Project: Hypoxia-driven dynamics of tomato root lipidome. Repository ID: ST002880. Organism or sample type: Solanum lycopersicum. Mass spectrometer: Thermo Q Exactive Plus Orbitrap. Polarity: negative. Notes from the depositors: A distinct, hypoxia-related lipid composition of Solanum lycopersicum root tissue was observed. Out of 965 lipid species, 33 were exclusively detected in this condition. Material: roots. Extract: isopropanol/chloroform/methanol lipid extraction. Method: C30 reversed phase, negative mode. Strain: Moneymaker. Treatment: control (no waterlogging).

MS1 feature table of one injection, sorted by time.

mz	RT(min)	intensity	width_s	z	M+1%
306.9067	3.62	6.4e4	17	-	-
177.0549	3.62	6.3e4	30	-	-
150.8885	3.62	6.2e4	38	-	-
291.8753	3.62	6.2e4	16	-	-
165.8363	3.62	6.0e4	10	-	-
197.8073	3.64	6.3e5	11	-	-
219.1639	3.64	6.1e5	17	-	-
219.1862	3.64	6.1e5	17	-	-
195.8102	3.64	5.8e5	11	-	-
279.0724	3.64	4.5e5	11	1	9
219.2810	3.64	4.1e5	17	1	16
319.8173	3.64	4.0e5	11	-	-
205.8391	3.64	3.6e5	10	-	-
321.8143	3.64	3.3e5	13	-	-
135.8936	3.64	3.3e5	16	-	-
207.8361	3.64	3.0e5	11	-	-
199.8043	3.64	2.9e5	11	-	-
219.1607	3.64	2.7e5	16	-	-
179.8915	3.64	2.2e5	19	-	-
159.0652	3.64	2.1e5	19	-	-
251.0410	3.64	1.7e5	19	-	-
209.8335	3.64	1.6e5	6	-	-
163.8393	3.64	1.5e5	10	-	-
332.8267	3.64	1.4e5	17	-	-
234.8199	3.64	1.3e5	21	-	-
170.8323	3.64	1.2e5	13	-	-
323.8114	3.64	1.1e5	11	-	-
295.8670	3.64	1.1e5	35	-	-
307.9044	3.64	9.2e4	25	-	-
215.8681	3.64	9.0e4	13	-	-
135.9013	3.64	8.7e4	33	-	-
513.3104	3.64	7.9e4	14	-	-
144.9801	3.64	7.6e4	11	-	-
112.9978	3.64	7.0e4	21	-	-
489.7883	3.64	7.0e4	22	-	-
314.7661	3.64	6.4e4	13	-	-
196.8537	3.64	6.0e4	14	-	-
219.0712	3.67	3.6e5	6	1	15
293.8700	3.67	3.4e5	22	-	-
320.0787	3.67	2.6e5	6	-	-
339.2332	3.67	2.2e5	17	1	17
409.2364	3.67	2.0e5	56	-	-
537.3284	3.67	1.6e5	13	1	37
580.3622	3.67	1.2e5	27	-	-
718.4308	3.67	1.2e5	21	1	44
146.9378	3.67	1.1e5	150	-	-
211.0970	3.67	6.8e4	22	-	-
115.9604	3.72	1.7e5	27	-	-
100.9246	3.75	5.6e5	25	-	-
144.9164	3.78	1.2e5	22	-	-
257.9086	3.80	3.1e5	109	-	-
101.9400	3.80	2.7e5	184	-	-
132.9275	3.80	6.1e4	19	-	-
112.9883	3.83	7.4e4	30	-	-
304.8986	3.88	2.9e5	194	-	-
144.8662	3.88	1.2e5	43	-	-
115.9159	3.94	1.7e5	10	-	-
301.9042	3.94	1.4e5	100	-	-
115.9593	3.96	1.9e5	22	1	12
116.9678	3.96	9.0e4	21	-	-
163.9209	3.96	7.5e4	32	-	-
244.8486	3.99	2.2e5	112	-	-
115.9155	4.02	1.8e5	24	-	-
245.8488	4.02	6.3e4	84	-	-
148.9380	4.04	1.7e5	179	-	-
144.9165	4.04	1.3e5	25	-	-
158.9676	4.10	8.3e4	51	-	-
112.9801	4.10	8.0e4	30	-	-
158.9687	4.10	6.2e4	14	-	-
112.9462	4.10	6.0e4	14	-	-
145.9256	4.12	2.8e5	473	-	-
116.9238	4.12	1.3e5	87	-	-
434.3125	4.12	6.5e4	16	-	-
100.9246	4.18	5.9e5	19	-	-
130.9278	4.18	4.3e5	44	-	-
835.4339	4.20	3.2e5	22	1	49
793.4238	4.20	7.5e4	11	-	-
115.8794	4.26	1.9e5	22	-	-
112.9880	4.26	7.8e4	27	-	-
158.9813	4.26	7.1e4	11	-	-
158.9094	4.28	6.9e4	46	-	-
538.3153	4.28	6.2e4	19	1	49
422.1406	4.31	2.8e5	21	1	36
115.9151	4.33	1.9e5	20	-	-
377.1428	4.33	1.9e5	22	1	25
144.9167	4.33	1.2e5	33	-	-
112.9804	4.33	8.0e4	22	-	-
536.1181	4.33	6.6e4	14	-	-
112.9449	4.39	8.2e4	44	-	-
116.9691	4.39	6.9e4	17	-	-
217.8536	4.44	1.5e5	278	-	-
144.8659	4.44	1.2e5	31	-	-
144.9168	4.49	1.3e5	20	-	-
144.9787	4.51	1.1e5	109	-	-
471.3806	4.62	2.8e5	13	1	27
737.3971	4.62	1.5e5	36	1	43
299.7765	4.62	1.1e5	112	-	-
100.9246	4.65	5.2e5	8	-	-
372.1248	4.65	2.1e5	24	-	-
327.1271	4.65	1.6e5	22	-	-
